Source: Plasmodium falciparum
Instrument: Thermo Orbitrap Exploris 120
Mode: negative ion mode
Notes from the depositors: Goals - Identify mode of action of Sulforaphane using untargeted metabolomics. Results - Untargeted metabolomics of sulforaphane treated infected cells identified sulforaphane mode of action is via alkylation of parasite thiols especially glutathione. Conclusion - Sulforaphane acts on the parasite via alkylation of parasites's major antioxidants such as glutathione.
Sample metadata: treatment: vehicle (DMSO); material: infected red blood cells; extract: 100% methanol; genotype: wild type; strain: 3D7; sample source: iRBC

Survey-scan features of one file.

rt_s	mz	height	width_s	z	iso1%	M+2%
164	240.059	6.4e4	11	-	-	-
165	868.571	8.3e5	45	-	-	-
165	309.170	8.1e5	24	-	-	-
165	241.217	7.8e5	31	-	-	-
165	840.540	7.1e5	37	-	-	-
165	804.576	2.5e5	6	-	-	-
165	329.249	2.5e5	31	1	30	-
165	832.571	2.1e5	56	1	42	-
165	299.259	1.8e5	33	-	-	-
165	304.236	1.5e5	15	-	-	-
165	90.952	1.4e5	54	-	-	-
165	587.359	9.8e4	15	-	-	-
165	854.556	9.0e4	21	-	-	-
165	88.061	8.8e4	40	-	-	-
165	856.571	8.6e4	10	-	-	-
165	831.559	8.0e4	15	-	-	-
165	895.590	7.6e4	9	-	-	-
165	119.035	7.1e4	14	-	-	-
165	225.150	7.1e4	13	-	-	-
165	697.482	6.4e4	44	-	-	-
166	806.556	6.2e5	55	-	-	-
166	717.527	5.6e5	57	-	-	-
166	267.233	4.7e5	28	1	18	-
166	814.524	1.5e5	26	1	56	-
166	699.497	1.5e5	61	-	-	-
166	209.155	1.3e5	31	-	-	-
166	805.542	1.2e5	33	-	-	-
166	93.019	6.5e4	13	-	-	-
166	479.374	6.3e4	9	-	-	-
167	489.312	2.7e5	21	-	-	-
167	336.327	2.2e5	25	-	-	-
167	396.218	8.8e4	29	-	-	-
167	703.512	8.4e4	19	-	-	-
167	115.004	7.5e4	10	-	-	-
168	220.147	2.3e5	23	-	-	-
168	750.546	1.7e5	25	-	-	-
168	600.324	1.3e5	19	-	-	-
168	896.602	1.1e5	7	-	-	-
168	788.508	1.1e5	9	-	-	-
168	588.363	7.1e4	6	-	-	-
169	303.233	5.3e5	37	-	-	-
169	301.217	4.0e5	36	1	25	-
169	790.523	3.6e5	39	-	-	-
169	285.271	2.7e5	32	-	-	-
169	388.155	2.4e5	34	1	34	-
169	688.492	2.3e5	30	-	-	-
169	271.228	2.1e5	35	-	-	-
169	250.145	1.9e5	24	-	-	-
169	71.014	9.9e4	24	-	-	-
169	281.238	9.8e4	23	-	-	-
169	197.155	6.8e4	11	-	-	-
170	283.256	2.5e5	9	-	-	-
170	345.243	7.0e4	11	-	-	-
170	309.207	6.5e4	7	-	-	-
170	283.192	6.4e4	16	-	-	-
171	490.306	7.4e5	47	-	-	-
171	845.575	6.0e5	59	-	-	-
171	817.543	4.5e5	45	-	-	-
171	807.559	3.1e5	53	1	31	-
171	761.546	2.7e5	40	-	-	-
171	185.155	2.3e5	24	-	-	-
171	257.240	2.1e5	27	-	-	-
171	804.540	1.9e5	45	-	-	-
171	239.202	1.7e5	27	-	-	-
171	745.560	1.4e5	30	-	-	-
171	767.526	1.2e5	37	-	-	-
171	269.139	1.1e5	23	-	-	-
171	93.020	9.5e4	6	-	-	-
171	700.502	9.5e4	15	-	-	-
171	266.151	9.3e4	28	-	-	-
171	790.559	7.6e4	38	-	-	-
172	522.284	2.6e5	27	-	-	-
172	207.139	9.3e4	40	-	-	-
172	327.181	8.6e4	46	-	-	-
172	183.139	7.7e4	19	-	-	-
172	263.129	7.5e4	13	-	-	-
172	728.524	7.4e4	14	-	-	-
173	764.564	5.4e5	50	-	-	-
173	165.041	2.6e5	57	-	-	-
173	823.581	2.3e5	53	-	-	-
173	736.533	1.5e5	50	-	-	-
173	74.025	1.0e5	30	-	-	-
173	243.197	7.6e4	16	-	-	-
174	222.158	1.1e5	25	-	-	-
174	780.540	1.1e5	44	-	-	-
174	326.307	6.8e4	19	-	-	-
174	253.145	1.6e5	29	-	-	-
174	749.546	1.4e5	44	-	-	-
174	217.144	1.3e5	19	-	-	-
174	315.197	1.0e5	27	-	-	-
174	255.226	7.9e4	8	-	-	-
174	240.132	7.5e4	5	-	-	-
175	715.470	2.7e5	41	-	-	-
175	834.587	2.7e5	47	-	-	-
175	295.182	2.6e5	14	-	-	-
175	871.590	1.5e5	36	-	-	-
175	765.567	1.5e5	47	-	-	-
175	611.403	1.4e5	37	-	-	-
175	571.289	1.2e5	23	-	-	-
175	805.579	9.5e4	27	-	-	-
175	255.124	9.1e4	45	-	-	-
175	812.509	9.1e4	9	-	-	-
175	93.020	7.6e4	9	-	-	-
175	523.287	7.0e4	22	-	-	-
175	168.116	6.9e4	11	-	-	-
176	213.186	2.1e5	27	-	-	-
176	801.577	1.8e5	53	-	-	-
176	779.527	9.8e4	43	-	-	-
176	634.373	7.1e4	21	-	-	-
176	862.554	6.7e4	17	-	-	-
176	337.331	6.4e4	9	-	-	-
177	169.123	7.4e4	25	-	-	-
178	735.530	3.4e5	44	-	-	-
178	313.238	1.5e5	19	-	-	-
178	233.155	1.0e5	25	-	-	-
178	688.433	7.9e4	9	-	-	-
179	91.175	3.6e5	28	-	-	-
179	597.305	3.2e5	25	1	28	-
179	795.559	2.3e5	55	-	-	-
179	524.299	2.2e5	31	-	-	-
179	491.309	1.2e5	35	-	-	-
179	225.150	8.5e4	23	-	-	-
179	187.134	8.1e4	22	-	-	-
179	236.096	7.5e4	7	-	-	-
179	395.244	7.3e4	20	-	-	-
179	267.160	6.6e4	12	-	-	-
180	205.160	5.9e5	45	-	-	-
180	599.321	2.6e5	32	-	-	-
180	230.184	2.6e5	24	-	-	-
180	745.511	2.0e5	11	-	-	-
180	299.202	1.7e5	31	-	-	-
180	337.238	1.6e5	16	1	32	-
180	293.187	9.7e4	5	-	-	-
180	235.170	9.1e4	24	-	-	-
180	201.150	7.1e4	19	-	-	-
180	285.207	6.4e4	15	-	-	-
180	283.192	6.3e4	18	-	-	-
181	498.290	1.2e5	16	-	-	-
181	367.064	8.8e4	21	-	-	-
181	317.212	7.9e4	14	-	-	-
181	209.082	6.4e4	9	-	-	-
182	794.556	4.8e5	53	-	-	-
182	91.176	3.6e5	27	-	-	-
182	766.523	2.4e5	49	-	-	-
182	91.287	1.7e5	55	-	-	-
183	489.312	2.1e5	27	-	-	-
183	762.549	1.3e5	29	-	-	-
183	802.581	8.6e4	14	-	-	-
183	197.155	7.7e4	16	-	-	-
183	728.524	6.5e4	22	-	-	-
184	171.139	8.3e5	25	1	11	-
184	835.590	1.6e5	45	-	-	-
184	674.485	1.3e5	22	-	-	-
184	206.163	1.0e5	34	-	-	-
184	239.112	8.4e4	45	-	-	-
184	585.361	6.6e4	28	-	-	-
184	209.118	6.9e4	13	-	-	-
185	211.134	8.7e4	33	-	-	-
185	791.592	7.6e4	49	-	-	-
185	213.150	7.2e4	22	-	-	-
185	130.051	6.4e4	30	-	-	-
186	580.326	6.4e4	25	-	-	-
187	584.357	2.1e5	33	-	-	-
187	311.223	1.5e5	14	-	-	-
188	478.294	1.6e5	26	-	-	-
188	311.071	7.5e4	5	-	-	-
188	439.256	7.4e4	14	-	-	-
189	500.278	6.7e4	24	-	-	-
189	307.212	6.5e4	34	-	-	-
190	582.342	2.0e5	29	1	33	-
190	557.329	9.7e4	24	-	-	-
190	702.509	6.9e4	20	-	-	-
191	480.310	1.6e5	27	-	-	-
191	249.032	7.5e4	13	-	-	-
192	226.181	1.1e5	25	-	-	-
192	177.092	8.9e4	16	-	-	-
193	540.331	2.5e5	27	1	29	-
193	526.315	2.3e5	25	-	-	-
193	341.114	7.0e4	11	-	-	-
193	554.346	6.8e4	24	-	-	-
194	849.606	3.4e5	47	-	-	-
194	125.900	1.4e5	46	-	-	-
194	568.362	1.0e5	31	-	-	-
194	452.278	2.4e5	22	1	29	-
194	141.092	1.1e5	13	-	-	-
194	125.899	9.1e4	33	-	-	-
195	556.325	2.8e5	28	-	-	-
195	716.474	1.3e5	47	-	-	-
195	249.171	1.1e5	15	-	-	-
196	208.061	6.1e5	9	1	11	-
196	400.253	9.0e4	25	-	-	-
196	164.072	7.4e4	15	-	-	-
197	391.285	2.1e5	18	1	26	-
197	224.093	1.2e5	21	-	-	-
198	187.007	7.4e5	5	-	-	-
198	542.347	1.3e5	26	-	-	-
198	342.134	7.2e4	40	-	-	-
198	93.021	7.1e4	11	-	-	-
198	285.207	7.0e4	11	-	-	-
199	955.689	2.7e5	25	-	-	-
